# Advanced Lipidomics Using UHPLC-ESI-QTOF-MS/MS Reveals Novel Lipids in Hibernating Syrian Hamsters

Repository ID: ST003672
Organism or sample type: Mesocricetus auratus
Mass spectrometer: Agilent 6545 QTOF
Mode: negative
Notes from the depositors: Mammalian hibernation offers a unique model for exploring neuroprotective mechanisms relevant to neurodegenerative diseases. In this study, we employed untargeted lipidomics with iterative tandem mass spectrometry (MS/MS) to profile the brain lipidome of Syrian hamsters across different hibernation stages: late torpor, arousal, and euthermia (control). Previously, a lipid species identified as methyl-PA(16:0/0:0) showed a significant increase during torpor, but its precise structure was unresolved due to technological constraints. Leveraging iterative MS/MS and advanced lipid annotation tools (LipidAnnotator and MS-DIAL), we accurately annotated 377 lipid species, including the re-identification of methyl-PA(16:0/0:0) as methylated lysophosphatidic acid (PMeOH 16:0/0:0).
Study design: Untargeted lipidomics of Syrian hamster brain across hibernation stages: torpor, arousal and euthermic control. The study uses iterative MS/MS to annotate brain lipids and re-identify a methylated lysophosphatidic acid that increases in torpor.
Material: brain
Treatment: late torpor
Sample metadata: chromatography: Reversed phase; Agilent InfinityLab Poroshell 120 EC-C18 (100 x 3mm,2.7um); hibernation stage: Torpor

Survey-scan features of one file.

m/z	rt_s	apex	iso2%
469.021	7	7.8e2	-
469.006	11	7.1e2	-
241.217	13	1.0e3	-
469.026	16	7.4e2	-
169.980	17	6.7e2	-
469.006	23	7.2e2	-
102.974	24	9.1e2	-
169.984	29	8.2e2	-
185.081	33	6.4e2	-
469.027	34	1.0e3	-
469.007	36	7.2e2	-
253.082	37	8.1e2	-
169.973	39	1.0e3	-
102.975	40	8.2e2	-
325.065	41	3.8e3	-
347.047	41	2.8e3	-
121.029	42	2.3e3	-
181.014	42	1.1e3	-
423.033	42	1.1e3	-
290.979	42	9.9e2	-
165.020	42	1.2e3	-
158.973	42	9.1e2	-
401.051	42	8.3e2	-
403.007	42	7.7e2	-
188.056	43	4.0e3	-
138.970	43	2.7e3	-
314.018	43	2.6e3	-
241.012	43	2.2e3	-
333.059	43	1.4e3	-
367.029	43	7.8e2	-
445.053	43	7.7e2	-
105.019	43	5.2e3	-
127.051	43	5.2e3	-
136.892	43	5.2e3	-
328.034	43	5.1e3	-
112.040	43	5.0e3	-
115.004	43	5.0e3	-
169.061	43	4.6e3	-
217.082	43	4.5e3	-
210.007	43	4.2e3	-
185.021	43	3.4e3	-
290.088	43	3.1e3	-
114.019	43	3.1e3	-
101.072	43	3.0e3	-
191.056	43	3.0e3	-
245.041	43	2.8e3	-
315.081	43	2.6e3	-
129.020	43	2.5e3	-
155.046	43	2.5e3	-
374.221	43	2.3e3	-
163.022	43	2.1e3	-
200.056	43	2.1e3	-
178.018	43	2.1e3	-
170.045	43	2.1e3	-
173.082	43	1.9e3	-
260.077	43	1.9e3	-
220.045	43	1.9e3	-
152.002	43	1.8e3	-
131.034	43	1.6e3	-
156.030	43	1.5e3	-
225.986	43	1.5e3	-
198.988	43	1.5e3	-
345.141	43	1.5e3	-
283.067	43	1.4e3	-
218.993	43	1.4e3	-
147.030	43	1.3e3	-
261.075	43	1.3e3	-
126.057	43	1.2e3	-
144.067	43	1.2e3	-
199.071	43	1.2e3	-
204.004	43	1.1e3	-
188.983	43	1.0e3	-
376.217	43	9.9e2	-
142.051	43	9.8e2	-
330.996	43	9.2e2	-
207.029	43	8.9e2	-
226.036	43	8.8e2	-
132.866	43	8.7e2	-
110.025	43	8.1e2	-
159.066	43	7.5e2	-
439.049	43	7.2e2	-
248.076	43	6.7e2	-
191.019	44	4.3e3	-
168.027	44	3.7e3	-
133.013	44	3.5e3	-
218.012	44	3.2e3	-
1010.025	44	2.7e3	-
195.051	44	2.5e3	-
158.938	44	2.0e3	-
301.065	44	1.9e3	-
144.030	44	1.5e3	-
539.138	44	1.5e3	-
309.021	44	1.5e3	-
182.046	44	1.4e3	-
138.056	44	1.4e3	-
156.066	44	1.4e3	-
247.059	44	1.4e3	-
189.040	44	1.3e3	-
207.066	44	1.2e3	-
214.048	44	1.2e3	-
111.045	44	1.1e3	-
149.060	44	1.1e3	-
286.997	44	1.1e3	-
115.040	44	8.9e2	-
204.051	44	8.4e2	-
280.104	44	8.0e2	-
966.000	44	6.6e2	-
249.077	44	6.6e2	-
172.062	44	6.5e2	-
341.108	44	3.1e3	-
377.085	44	2.3e3	-
503.013	44	1.7e3	-
221.045	44	1.6e3	-
221.082	44	1.2e3	-
164.891	44	1.2e3	-
183.962	44	1.1e3	-
181.993	44	8.1e2	-
193.050	44	7.2e2	-
253.091	45	2.6e3	-
160.896	45	2.5e3	-
215.033	45	2.0e3	-
232.045	45	1.6e3	-
217.029	45	8.0e2	-
181.071	45	5.0e3	-
1083.983	45	3.8e3	-
222.134	45	2.6e3	-
1085.893	45	2.5e3	22
430.072	45	2.3e3	-
209.067	45	2.0e3	-
146.983	45	1.9e3	-
125.024	45	1.7e3	-
100.040	45	1.3e3	-
180.990	45	1.3e3	-
242.076	45	1.2e3	-
206.010	45	1.0e3	-
283.114	45	9.9e2	-
380.075	45	9.2e2	-
370.970	45	9.2e2	-
340.959	45	8.7e2	-
244.986	45	7.7e2	-
184.002	45	7.4e2	-
149.044	45	6.7e2	-
502.146	45	6.5e2	-
114.056	46	4.8e3	-
130.061	46	4.7e3	-
172.025	46	4.5e3	-
243.062	46	3.6e3	-
212.065	46	3.4e3	-
451.329	46	3.1e3	-
367.105	46	2.6e3	-
269.087	46	2.6e3	-
239.076	46	2.1e3	-
230.986	46	1.9e3	-
227.064	46	1.5e3	-
223.020	46	1.3e3	-
143.034	46	1.3e3	-
139.984	46	1.3e3	-
298.113	46	1.1e3	-
184.060	46	1.1e3	-
108.901	46	1.1e3	-
222.096	46	9.7e2	-
299.094	46	9.5e2	-
342.958	46	8.8e2	-
171.028	46	8.1e2	-
220.082	46	7.9e2	-
107.036	46	7.7e2	-
1062.017	46	7.6e2	-
615.230	46	7.4e2	-
103.039	46	6.9e2	-
613.232	46	6.8e2	-
500.147	46	6.7e2	-
228.039	46	6.5e2	-
156.991	46	4.1e3	-
183.005	46	1.3e3	-
116.035	46	9.8e2	-
280.982	46	9.0e2	-
133.066	46	8.8e2	-
234.020	46	7.7e2	-
205.052	47	4.6e3	46
117.036	47	2.1e3	-
116.072	47	1.8e3	-
114.024	47	1.5e3	-
204.057	47	1.5e3	-
192.027	47	1.1e3	-
101.003	47	8.6e2	-
233.052	47	8.0e2	-
122.025	47	6.9e2	-
242.176	47	3.7e3	-
130.991	47	2.0e3	-
125.097	47	1.4e3	-
118.036	47	1.1e3	-
187.041	47	9.5e2	-
142.967	47	8.5e2	-
243.031	47	7.9e2	-
182.987	47	6.9e2	-
129.994	47	6.8e2	-
130.014	48	5.1e3	-
154.014	48	3.4e3	-
134.009	48	3.1e3	-
247.060	48	1.3e3	-
160.011	48	1.1e3	-
197.998	48	8.0e2	-
102.017	48	7.3e2	-
130.087	48	4.2e3	-
161.006	48	3.3e3	-
132.011	48	2.9e3	-
170.970	48	2.0e3	-
171.102	48	1.9e3	-
169.975	48	1.4e3	-
1005.013	48	1.4e3	-
201.113	48	1.1e3	-
198.995	48	1.0e3	-
395.313	48	8.8e2	-
188.036	48	7.9e2	-
166.050	48	7.8e2	-
276.066	48	7.5e2	-
163.022	48	6.5e2	-
1006.009	49	3.7e3	-
180.066	49	3.0e3	-
148.040	49	2.6e3	-
144.046	49	2.5e3	-
193.005	49	1.6e3	-
169.086	49	1.2e3	-
190.973	49	8.3e2	-
172.040	49	7.7e2	-
164.071	49	2.3e3	-
207.982	49	1.8e3	-
253.083	49	1.3e3	-
192.009	49	9.7e2	-
221.117	49	6.7e2	-
208.979	50	3.7e3	-
172.998	50	3.2e3	-
150.999	50	2.0e3	-
172.002	50	1.5e3	-
166.976	50	9.2e2	-
167.972	50	4.7e3	-
188.972	50	4.6e3	-
121.029	50	2.4e3	-
239.068	50	2.2e3	-
187.976	50	2.2e3	-
537.343	50	1.0e3	-
192.025	50	8.9e2	-
106.989	50	8.0e2	-
173.118	50	7.9e2	-
135.044	51	3.7e3	-
177.056	51	1.2e3	-
191.071	51	8.5e2	-
380.977	51	7.7e2	-
353.232	51	7.0e2	-
193.087	51	3.3e3	-
219.102	52	1.0e3	-
227.066	52	8.2e2	-
424.260	52	7.2e2	-
368.059	52	3.3e3	-
214.145	52	2.0e3	-
333.076	52	1.3e3	-
352.065	52	1.3e3	-
223.024	52	1.2e3	-
168.103	52	1.1e3	-
321.113	52	6.6e2	-
187.133	53	1.3e3	-
108.021	53	1.3e3	-
101.934	53	8.1e2	-
138.019	53	4.4e3	-
293.176	53	2.2e3	-
165.979	53	2.0e3	-
149.979	53	1.5e3	-
514.324	53	9.6e2	-
165.040	53	7.0e2	-
213.055	54	5.2e3	-
133.014	54	2.4e3	-
165.055	55	8.1e2	-
401.240	55	8.8e2	-
130.944	55	6.7e2	-
409.107	56	2.7e3	-
197.060	56	1.3e3	-
180.975	56	7.5e2	-
317.081	56	1.1e3	-
152.034	56	6.6e2	-
215.051	57	8.3e2	-
169.981	57	6.4e2	-
249.149	58	2.1e3	-
179.071	58	4.9e3	-
297.047	58	6.8e2	-
277.181	59	3.4e3	-
157.123	60	3.9e3	-
207.139	60	6.8e2	-
115.004	61	1.8e3	-
223.133	61	8.1e2	-
239.062	61	1.1e3	-
223.027	62	2.2e3	-
259.022	62	1.2e3	-
236.015	62	8.6e2	-
358.251	63	6.8e2	-
329.046	65	3.1e3	-
169.980	65	8.2e2	-
269.212	65	9.6e2	-
343.227	67	2.3e3	-
171.138	67	1.5e3	-
289.087	69	2.5e3	-
319.228	70	2.2e3	-
161.006	73	1.0e3	-
169.984	73	8.4e2	-
265.147	74	2.6e3	-
320.231	75	7.4e2	-
299.026	75	1.0e3	-
185.154	76	8.4e2	-
124.966	77	1.8e3	-
208.097	77	8.7e2	-
200.954	79	7.3e2	-
115.920	81	6.6e2	-
169.981	81	1.1e3	-
297.243	82	1.9e3	-
295.227	82	8.1e2	-
309.173	84	1.4e3	-
233.154	86	7.2e2	-
250.145	90	1.1e3	-
485.069	90	1.9e3	51
353.200	90	6.8e2	-
200.953	91	8.9e2	-
102.974	93	8.4e2	-
123.969	94	2.3e3	-
469.006	98	6.8e2	-
568.267	99	2.2e3	-
619.288	100	7.4e2	-
225.184	100	1.7e3	-
206.936	100	1.1e3	-
373.045	100	7.2e2	-
555.270	102	7.0e2	-
446.963	102	1.1e3	-
282.957	103	1.6e3	-
431.301	103	1.1e3	-
293.178	104	1.7e3	-
485.139	106	7.3e2	-
213.186	106	1.9e3	-
360.254	106	7.2e2	-
169.973	107	7.1e2	-
180.940	108	1.3e3	-
242.902	108	8.0e2	-
469.006	110	6.8e2	-
160.934	113	1.2e3	-
364.960	115	1.1e3	-
328.983	115	9.0e2	-
102.974	115	6.7e2	-
251.201	116	6.8e2	-
246.981	117	8.5e2	-
552.330	117	6.8e2	-
169.972	117	6.5e2	-
217.003	117	3.0e3	-
226.943	117	8.7e2	-
342.264	118	1.3e3	-
422.996	119	7.4e2	-
169.984	120	8.6e2	-
325.217	120	3.5e3	-
169.972	120	6.7e2	-
431.301	121	1.0e3	-
528.964	121	6.6e2	-
524.278	122	3.0e3	-
102.965	122	2.1e3	-
239.201	122	9.9e2	-
571.288	122	7.5e2	-
450.261	123	6.7e2	-
469.027	123	6.7e2	-
641.090	124	9.3e2	34
301.217	125	4.1e3	-
626.346	125	2.2e3	-
500.278	126	2.4e3	-
410.986	128	9.0e2	-
602.346	129	2.5e3	-
469.020	129	6.4e2	-
770.287	129	1.0e3	-
286.184	129	8.8e2	-
368.280	129	7.7e2	-
606.281	130	3.2e3	-
688.284	130	1.9e3	-
710.265	130	6.9e2	-
102.974	130	7.8e2	-
632.274	131	7.1e2	-
578.346	132	8.7e2	-
277.217	133	4.0e3	-
169.981	133	9.0e2	-
522.282	133	1.6e3	-
582.281	134	2.4e3	-
664.284	134	1.5e3	-
746.286	134	7.2e2	-
210.960	135	9.3e2	-
476.278	138	6.6e2	-
323.259	140	7.9e2	-
469.006	140	6.6e2	-
335.220	142	8.0e2	-
491.239	144	3.8e3	-
435.230	144	1.5e3	-
1248.234	144	1.4e3	-
385.190	144	6.7e2	-
447.191	144	6.6e2	-
554.346	144	3.0e3	-
425.216	144	2.6e3	100
573.242	144	2.0e3	-
412.211	144	1.4e3	-
655.245	144	1.4e3	-
